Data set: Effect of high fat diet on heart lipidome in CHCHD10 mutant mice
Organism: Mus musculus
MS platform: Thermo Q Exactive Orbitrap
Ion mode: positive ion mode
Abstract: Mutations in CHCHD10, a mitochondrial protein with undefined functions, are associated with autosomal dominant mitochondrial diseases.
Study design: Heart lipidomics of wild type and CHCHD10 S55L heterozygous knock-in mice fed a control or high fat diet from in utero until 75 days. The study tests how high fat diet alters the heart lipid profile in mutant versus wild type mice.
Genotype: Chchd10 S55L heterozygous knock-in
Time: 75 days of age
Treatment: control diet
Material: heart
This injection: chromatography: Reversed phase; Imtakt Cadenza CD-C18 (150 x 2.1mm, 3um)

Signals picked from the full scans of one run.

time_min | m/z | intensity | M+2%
18.44 | 794.604 | 5.4e7 | -
18.44 | 730.537 | 2.1e7 | 17
18.44 | 820.619 | 1.7e7 | 14
18.46 | 836.614 | 3.5e8 | 14
18.48 | 768.553 | 3.6e7 | 14
18.48 | 818.568 | 2.0e7 | 16
18.48 | 811.665 | 6.5e6 | -
18.50 | 792.553 | 1.7e9 | 15
18.50 | 757.621 | 1.7e8 | 12
18.50 | 752.558 | 6.2e7 | 13
18.50 | 700.527 | 5.6e7 | 10
18.50 | 651.535 | 2.2e7 | 10
18.50 | 783.637 | 9.8e6 | -
18.50 | 770.605 | 9.3e6 | -
18.50 | 762.543 | 9.3e6 | 32
18.52 | 814.534 | 1.6e7 | 14
18.54 | 778.574 | 1.6e7 | -
18.56 | 726.543 | 3.2e7 | 13
18.56 | 790.558 | 3.2e7 | -
18.56 | 792.491 | 6.5e6 | -
18.57 | 814.617 | 2.7e7 | -
18.59 | 809.648 | 5.4e6 | -
18.65 | 786.600 | 8.6e9 | 13
18.65 | 818.606 | 7.9e6 | -
18.69 | 786.540 | 3.1e7 | 27
18.69 | 786.698 | 2.1e7 | -
18.71 | 848.616 | 2.0e7 | 17
18.71 | 786.481 | 8.8e6 | -
18.73 | 702.546 | 4.2e6 | -
18.77 | 750.542 | 1.6e8 | -
18.77 | 808.580 | 3.6e7 | -
18.77 | 692.521 | 6.6e6 | -
18.77 | 728.556 | 6.2e6 | -
18.77 | 780.550 | 6.0e6 | -
18.78 | 824.554 | 6.4e6 | -
18.82 | 776.558 | 3.7e7 | -
18.84 | 824.615 | 1.9e7 | 17
18.84 | 809.649 | 4.4e6 | -
18.86 | 718.537 | 2.2e8 | 11
18.86 | 862.630 | 8.7e7 | 17
18.86 | 577.519 | 6.4e6 | -
18.90 | 768.553 | 1.8e9 | 13
18.90 | 796.619 | 9.1e7 | 13
18.90 | 627.534 | 3.0e7 | 13
18.90 | 820.620 | 1.7e7 | -
18.90 | 822.634 | 1.5e7 | -
18.92 | 836.614 | 8.3e8 | 16
18.92 | 733.621 | 1.9e7 | 13
18.92 | 790.531 | 1.5e7 | -
18.94 | 869.671 | 4.8e6 | -
18.94 | 738.543 | 4.6e6 | 17
18.96 | 794.568 | 9.6e7 | 13
18.98 | 748.584 | 1.7e7 | 15
18.99 | 812.615 | 1.9e9 | 15
18.99 | 718.573 | 6.1e7 | -
19.03 | 772.583 | 5.7e6 | -
19.05 | 744.588 | 1.5e8 | -
19.05 | 794.605 | 1.9e7 | -
19.05 | 835.601 | 1.2e7 | -
19.07 | 774.599 | 2.3e8 | 14
19.09 | 824.614 | 1.1e8 | 16
19.09 | 745.620 | 4.4e7 | -
19.09 | 792.626 | 5.7e6 | -
19.11 | 770.605 | 1.3e7 | -
19.13 | 797.655 | 5.3e6 | 15
19.15 | 603.535 | 3.6e7 | 12
19.15 | 766.535 | 2.0e7 | -
19.15 | 850.630 | 7.9e6 | 18
19.17 | 744.553 | 1.5e9 | 12
19.19 | 520.509 | 3.3e7 | 8
19.19 | 538.519 | 2.0e7 | 8
19.19 | 845.674 | 5.5e6 | 14
19.21 | 776.558 | 2.5e8 | -
19.21 | 720.589 | 1.5e8 | 11
19.21 | 806.568 | 2.3e7 | -
19.21 | 582.509 | 4.1e6 | -
19.22 | 752.557 | 1.3e8 | -
19.22 | 771.637 | 3.4e7 | -
19.24 | 746.604 | 2.1e8 | 12
19.24 | 798.538 | 5.4e6 | -
19.30 | 796.620 | 3.8e7 | 11
19.30 | 772.618 | 2.6e7 | 11
19.32 | 822.636 | 1.1e7 | 9
19.32 | 822.595 | 8.6e6 | -
19.32 | 782.568 | 7.9e6 | -
19.34 | 800.615 | 4.7e8 | 14
19.34 | 610.183 | 2.0e7 | 38
19.34 | 546.524 | 9.6e6 | 9
19.34 | 860.612 | 6.9e6 | -
19.36 | 838.630 | 5.6e8 | 16
19.36 | 820.584 | 1.2e7 | -
19.36 | 564.534 | 9.6e6 | -
19.38 | 862.630 | 5.8e7 | -
19.38 | 1187.749 | 1.6e7 | 29
19.38 | 337.273 | 5.0e6 | -
19.42 | 794.568 | 5.6e8 | 14
19.42 | 653.550 | 7.8e6 | 15
19.42 | 608.525 | 5.1e6 | 7
19.44 | 754.573 | 6.1e7 | 14
19.44 | 778.571 | 4.5e7 | -
